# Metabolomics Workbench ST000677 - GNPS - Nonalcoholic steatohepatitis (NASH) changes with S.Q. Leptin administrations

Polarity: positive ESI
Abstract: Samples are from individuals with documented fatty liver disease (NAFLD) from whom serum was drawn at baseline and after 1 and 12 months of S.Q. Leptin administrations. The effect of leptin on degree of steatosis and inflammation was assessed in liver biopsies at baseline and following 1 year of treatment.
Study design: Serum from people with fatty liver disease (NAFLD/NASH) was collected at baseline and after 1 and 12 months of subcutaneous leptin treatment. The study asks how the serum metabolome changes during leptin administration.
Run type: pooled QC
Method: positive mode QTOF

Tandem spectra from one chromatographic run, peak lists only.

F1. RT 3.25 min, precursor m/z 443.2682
309.212 (0.466)
323.226 (1.000)
324.228 (0.023)
341.242 (0.061)
383.250 (0.296)
443.267 (0.597)

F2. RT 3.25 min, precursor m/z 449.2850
59.062 (0.384)
104.994 (0.054)
307.237 (0.028)
315.229 (0.080)
366.110 (0.031)
367.282 (1.000)
389.264 (0.302)
393.070 (0.029)
413.320 (0.027)
414.329 (0.023)
431.388 (0.024)
449.289 (0.374)

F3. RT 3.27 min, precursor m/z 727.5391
309.210 (0.088)
323.231 (0.047)
383.250 (0.051)
443.267 (0.182)
607.498 (0.075)
667.518 (1.000)
727.542 (0.133)

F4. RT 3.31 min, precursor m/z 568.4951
265.217 (0.055)
279.230 (0.084)
399.357 (0.021)
415.358 (0.030)
417.370 (0.042)
433.364 (0.020)
469.447 (0.027)
473.424 (0.024)
479.421 (0.025)
487.451 (0.070)
497.433 (0.196)
505.461 (0.045)
515.445 (0.345)
533.456 (1.000)
550.348 (0.020)
551.465 (0.587)
568.487 (0.532)

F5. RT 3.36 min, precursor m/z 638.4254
59.062 (0.098)
165.029 (0.035)
297.125 (0.025)
353.187 (0.071)
354.194 (0.099)
393.079 (0.022)
526.183 (0.035)
526.209 (0.024)
578.196 (0.024)
578.255 (0.020)
581.270 (0.035)
582.280 (0.305)
603.079 (0.020)
621.307 (0.029)
638.427 (1.000)

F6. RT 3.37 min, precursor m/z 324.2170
87.042 (0.018)
149.024 (0.632)
201.044 (0.014)
205.083 (0.236)
279.097 (0.084)
279.158 (0.556)
289.167 (0.024)
324.219 (1.000)

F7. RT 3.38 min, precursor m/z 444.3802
59.061 (0.289)
123.116 (0.008)
139.114 (0.020)
163.147 (0.014)
185.122 (0.018)
193.196 (0.015)
263.232 (0.018)
310.221 (0.019)
323.229 (0.026)
324.230 (0.110)
325.308 (0.007)
363.287 (0.014)
381.369 (0.043)
384.263 (0.029)
384.293 (0.022)
395.348 (0.015)
409.268 (0.015)
409.307 (0.015)
409.376 (0.103)
427.244 (0.015)
427.373 (0.126)
427.395 (0.015)
444.377 (1.000)

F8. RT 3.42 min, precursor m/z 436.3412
71.089 (0.021)
113.132 (0.011)
149.023 (0.359)
167.035 (0.066)
217.046 (0.016)
261.146 (0.046)
279.160 (0.060)
377.123 (0.031)
391.283 (0.454)
418.392 (0.016)
419.309 (0.012)
419.348 (0.016)
419.376 (0.022)
436.343 (1.000)

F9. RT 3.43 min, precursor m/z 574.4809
104.109 (0.025)
135.116 (0.035)
149.022 (0.357)
149.130 (0.021)
205.085 (0.323)
277.219 (0.155)
278.265 (0.027)
279.158 (1.000)
279.233 (0.152)
296.184 (0.056)
387.305 (0.030)
473.359 (0.031)
514.241 (0.032)
515.293 (0.087)
515.318 (0.124)
521.443 (0.026)
539.446 (0.121)
556.440 (0.031)
556.478 (0.024)
557.459 (0.627)

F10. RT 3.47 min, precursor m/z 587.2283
59.062 (0.012)
119.088 (0.017)
120.090 (0.013)
135.079 (0.009)
235.041 (0.013)
273.255 (0.008)
274.255 (0.008)
281.138 (0.006)
309.136 (0.006)
309.153 (0.006)
361.089 (0.007)
431.291 (0.010)
471.224 (0.005)
481.280 (0.010)
505.239 (0.005)
525.079 (0.008)
529.241 (0.090)
543.021 (0.008)
551.425 (0.019)
552.358 (0.011)
569.397 (0.011)
569.416 (0.008)
570.388 (0.233)
587.232 (1.000)

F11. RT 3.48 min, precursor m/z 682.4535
59.061 (0.242)
88.114 (0.079)
119.084 (0.219)
133.061 (0.113)
133.070 (0.093)
237.154 (0.039)
237.168 (0.086)
307.107 (0.073)
307.123 (0.134)
397.194 (0.117)
397.210 (0.156)
411.179 (0.158)
414.279 (0.085)
441.203 (0.070)
519.285 (0.076)
531.247 (0.039)
531.279 (0.746)
545.264 (0.169)
581.281 (0.202)
608.237 (0.083)
608.270 (0.103)
609.266 (0.083)
619.440 (0.083)
622.432 (0.070)
637.341 (1.000)
637.390 (0.084)
647.524 (0.043)
664.452 (0.086)
665.283 (0.065)
665.323 (0.230)
665.352 (0.644)
665.375 (0.266)
665.413 (0.043)
665.505 (0.130)

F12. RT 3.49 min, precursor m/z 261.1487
54.990 (0.025)
98.975 (1.000)
99.981 (0.357)
139.012 (0.112)
140.001 (0.193)
141.004 (0.171)
141.012 (0.027)
158.996 (0.406)
159.031 (0.127)
159.998 (0.293)
160.038 (0.221)
170.124 (0.059)
200.030 (0.161)
200.057 (0.048)
201.021 (0.134)
201.060 (0.145)
201.073 (0.054)
220.050 (0.067)
244.101 (0.053)
244.181 (0.124)

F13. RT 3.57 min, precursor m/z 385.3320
59.063 (0.132)
62.986 (0.006)
88.112 (0.033)
95.085 (0.005)
102.093 (0.008)
102.128 (0.006)
109.098 (0.007)
121.098 (0.014)
123.115 (0.009)
137.135 (0.006)
151.149 (0.010)
159.114 (0.011)
191.178 (0.007)
301.137 (0.013)
302.142 (0.013)
303.144 (0.065)
324.328 (0.086)
324.965 (0.016)
325.225 (0.009)
341.130 (0.007)
350.318 (0.014)
367.312 (0.022)
367.336 (0.025)
367.351 (0.019)
368.271 (0.007)
368.361 (0.200)
368.418 (0.007)
385.335 (1.000)

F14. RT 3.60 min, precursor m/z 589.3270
59.062 (0.115)
571.479 (0.006)
587.430 (0.005)
589.328 (1.000)

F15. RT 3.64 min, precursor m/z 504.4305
59.063 (0.035)
149.022 (0.048)
164.083 (0.027)
165.089 (0.046)
167.035 (0.021)
313.279 (0.026)
391.286 (0.081)
428.363 (1.000)
446.375 (0.519)
469.353 (0.105)
504.424 (0.690)

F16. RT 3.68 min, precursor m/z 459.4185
59.063 (0.570)
69.045 (0.088)
88.115 (0.087)
89.116 (0.029)
149.027 (0.028)
149.141 (0.038)
300.187 (0.054)
301.142 (1.000)
301.169 (0.058)
315.174 (0.028)
323.220 (0.074)
323.236 (0.028)
324.225 (0.070)
325.232 (0.261)
360.290 (0.044)
367.171 (0.059)
377.324 (0.045)
399.254 (0.046)
399.297 (0.111)
441.355 (0.285)
442.309 (0.049)
442.328 (0.065)
442.385 (0.082)

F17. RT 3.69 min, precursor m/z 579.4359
301.141 (1.000)
543.467 (0.021)
561.491 (0.131)
579.441 (0.718)

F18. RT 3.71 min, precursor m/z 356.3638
59.063 (0.681)
88.115 (0.046)
95.090 (0.066)
149.020 (0.020)
161.092 (0.046)
177.090 (0.016)
227.130 (0.020)
239.150 (0.025)
249.179 (0.036)
249.185 (0.046)
253.138 (0.021)
295.946 (0.021)
298.308 (0.271)
311.306 (0.021)
321.304 (0.058)
338.204 (0.037)
338.240 (0.030)
338.341 (0.030)
339.172 (0.027)
339.206 (0.022)
339.234 (0.037)
339.286 (0.022)
339.327 (0.410)
356.359 (1.000)

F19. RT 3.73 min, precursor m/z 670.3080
541.158 (0.073)
597.221 (0.192)
653.279 (1.000)
670.308 (0.246)

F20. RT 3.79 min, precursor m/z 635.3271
59.062 (0.011)
163.110 (0.015)
215.142 (0.006)
219.173 (0.033)
223.051 (0.010)
241.192 (0.009)
271.202 (0.012)
279.110 (0.018)
335.171 (0.008)
355.215 (0.009)
361.097 (0.015)
417.162 (0.007)
467.138 (0.046)
523.199 (0.140)
579.261 (0.191)
618.418 (0.010)
635.325 (1.000)

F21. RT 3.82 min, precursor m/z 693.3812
59.062 (0.066)
301.140 (0.288)
302.143 (0.313)
303.145 (0.170)
347.241 (0.023)
413.266 (0.542)
414.269 (1.000)
415.273 (0.813)
633.435 (0.101)
657.388 (0.026)

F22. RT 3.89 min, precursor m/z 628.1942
207.032 (0.046)
223.063 (0.246)
241.073 (0.036)
266.999 (0.156)
281.051 (0.172)
297.082 (0.078)
341.018 (0.164)
355.070 (0.832)
371.101 (1.000)
389.112 (0.024)
429.089 (0.159)
445.120 (0.304)
593.157 (0.089)
611.168 (0.064)
628.195 (0.750)

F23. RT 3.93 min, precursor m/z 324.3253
86.098 (0.013)
149.023 (0.192)
205.085 (0.081)
279.089 (0.015)
279.158 (0.180)
289.172 (0.008)
289.202 (0.007)
305.899 (0.006)
306.179 (0.005)
307.212 (0.006)
307.255 (0.008)
324.326 (1.000)

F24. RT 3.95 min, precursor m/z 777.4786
163.112 (0.102)
179.106 (0.156)
217.157 (0.094)
219.174 (1.000)
260.162 (0.054)
346.180 (0.049)
387.174 (0.057)
387.216 (0.057)
387.333 (0.077)
468.209 (0.246)
470.232 (0.092)
486.234 (0.048)
524.277 (0.517)
592.260 (0.191)
630.323 (0.263)
635.395 (0.088)
637.404 (0.081)
648.327 (0.935)
673.424 (0.072)
686.391 (0.137)
695.373 (0.061)
695.404 (0.050)
704.387 (0.340)
704.423 (0.116)
715.153 (0.054)
715.330 (0.055)
717.307 (0.055)
717.383 (0.226)
733.360 (0.079)
742.443 (0.274)
746.365 (0.060)
759.458 (0.048)
759.486 (0.092)
759.526 (0.136)
760.427 (0.084)
760.479 (0.072)

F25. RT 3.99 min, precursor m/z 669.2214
59.062 (0.126)
219.173 (0.067)
279.093 (0.030)
279.241 (0.005)
391.171 (0.006)
400.985 (0.006)
413.252 (0.024)
413.270 (0.007)
548.902 (0.010)
596.383 (0.027)
607.006 (0.008)
607.243 (0.015)
608.908 (0.023)
609.140 (0.018)
609.227 (0.008)
609.289 (0.008)
609.331 (0.015)
611.387 (0.010)
616.153 (0.005)
650.839 (0.005)
652.359 (0.013)
652.518 (0.023)
669.222 (1.000)

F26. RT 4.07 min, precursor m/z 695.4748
219.174 (0.487)
242.113 (0.041)
579.536 (0.048)
580.537 (1.000)
678.448 (0.251)
678.509 (0.022)
695.481 (0.635)

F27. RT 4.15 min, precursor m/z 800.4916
59.062 (0.030)
102.126 (0.005)
149.023 (0.036)
150.027 (0.014)
167.032 (0.015)
184.072 (0.012)
261.144 (0.010)
279.171 (0.008)
280.167 (0.011)
391.283 (0.093)
392.287 (0.146)
393.289 (0.090)
408.314 (0.005)
409.333 (0.014)
410.318 (0.011)
413.265 (0.020)
414.266 (0.013)
782.566 (0.019)
783.557 (0.005)
800.498 (1.000)

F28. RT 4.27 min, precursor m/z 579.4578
301.141 (0.905)
526.471 (0.019)
543.479 (0.049)
544.481 (0.051)
561.488 (0.093)
562.490 (0.182)
579.456 (1.000)

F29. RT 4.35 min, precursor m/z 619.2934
117.011 (0.018)
339.236 (0.005)
339.252 (0.025)
361.156 (0.011)
417.223 (0.010)
507.171 (0.009)
533.207 (0.010)
533.238 (0.009)
558.997 (0.006)
559.079 (0.006)
563.242 (0.018)
589.280 (0.091)
617.325 (0.014)
619.296 (1.000)

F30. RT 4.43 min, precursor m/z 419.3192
57.073 (0.061)
71.088 (0.149)
85.103 (0.107)
127.147 (0.133)
128.957 (0.013)
149.022 (0.557)
167.032 (0.087)
275.165 (0.141)
293.161 (0.043)
293.176 (0.078)
293.205 (0.019)
301.145 (0.012)
314.964 (0.048)
338.970 (0.016)
358.925 (0.034)
359.034 (0.013)
375.105 (0.022)
383.338 (0.013)
384.316 (0.031)
400.886 (0.013)
401.397 (0.013)
402.307 (0.060)
419.315 (1.000)

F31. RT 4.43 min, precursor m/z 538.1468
207.031 (0.356)
209.011 (0.029)
223.064 (1.000)
225.041 (0.036)
281.050 (0.970)
282.058 (0.021)
297.081 (0.198)
299.063 (0.191)
326.975 (0.022)
341.025 (0.026)
397.367 (0.061)
415.038 (0.056)
480.251 (0.027)
503.113 (0.141)
520.349 (0.024)
521.120 (0.542)
538.143 (0.771)

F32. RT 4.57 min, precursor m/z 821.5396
219.174 (0.153)
350.172 (0.429)
431.241 (0.029)
568.340 (0.387)
762.482 (0.026)
786.507 (1.000)
804.513 (0.123)

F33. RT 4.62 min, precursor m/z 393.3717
57.072 (0.037)
67.057 (0.022)
71.088 (0.069)
81.072 (0.023)
109.100 (0.153)
113.133 (0.040)
122.035 (0.026)
149.023 (1.000)
150.026 (0.987)
151.028 (0.579)
167.034 (0.139)
168.036 (0.116)
169.037 (0.107)
262.153 (0.048)
263.156 (0.044)
267.262 (0.026)
279.162 (0.051)
280.159 (0.106)
281.166 (0.124)
375.357 (0.020)
393.369 (0.269)

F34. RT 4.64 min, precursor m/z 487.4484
59.061 (0.454)
88.114 (0.102)
97.075 (0.367)
133.096 (0.094)
195.120 (0.076)
209.084 (0.610)
367.287 (0.313)
427.245 (1.000)
429.201 (0.169)
429.301 (0.056)
469.342 (0.177)
469.358 (0.265)
470.371 (0.118)
487.452 (0.991)

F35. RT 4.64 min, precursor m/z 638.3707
223.050 (0.023)
279.112 (0.030)
335.176 (0.037)
453.123 (0.047)
509.185 (0.184)
565.247 (0.138)
621.310 (1.000)

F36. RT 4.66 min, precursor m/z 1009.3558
481.087 (0.009)
896.248 (0.005)
897.237 (0.187)
952.299 (0.006)
953.300 (0.163)
1006.106 (0.013)
1009.357 (1.000)

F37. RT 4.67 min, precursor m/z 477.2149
213.166 (0.026)
215.143 (0.066)
223.051 (0.117)
243.178 (0.034)
271.207 (0.135)
279.113 (0.183)
305.036 (0.112)
335.177 (0.463)
361.097 (0.260)
417.160 (1.000)
477.221 (0.077)

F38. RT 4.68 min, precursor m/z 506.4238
88.113 (0.571)
116.144 (0.029)
147.020 (0.076)
171.130 (0.035)
171.137 (0.058)
227.202 (0.141)
321.022 (0.032)
377.090 (0.511)
377.187 (0.069)
386.291 (0.105)
433.151 (0.250)
471.233 (0.097)
489.216 (0.398)
489.238 (0.108)
489.308 (0.039)
489.335 (0.118)
489.407 (0.138)
506.427 (1.000)

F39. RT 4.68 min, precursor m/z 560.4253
88.113 (0.228)
525.401 (0.017)
542.464 (0.042)
543.360 (0.008)
543.453 (0.025)
543.480 (0.017)
560.423 (1.000)

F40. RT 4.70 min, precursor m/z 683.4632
336.181 (0.025)
454.130 (0.023)
455.130 (0.023)
509.190 (0.029)
510.191 (0.102)
511.196 (0.133)
566.254 (0.061)
567.257 (0.143)
621.314 (0.047)
622.314 (0.192)
623.318 (1.000)
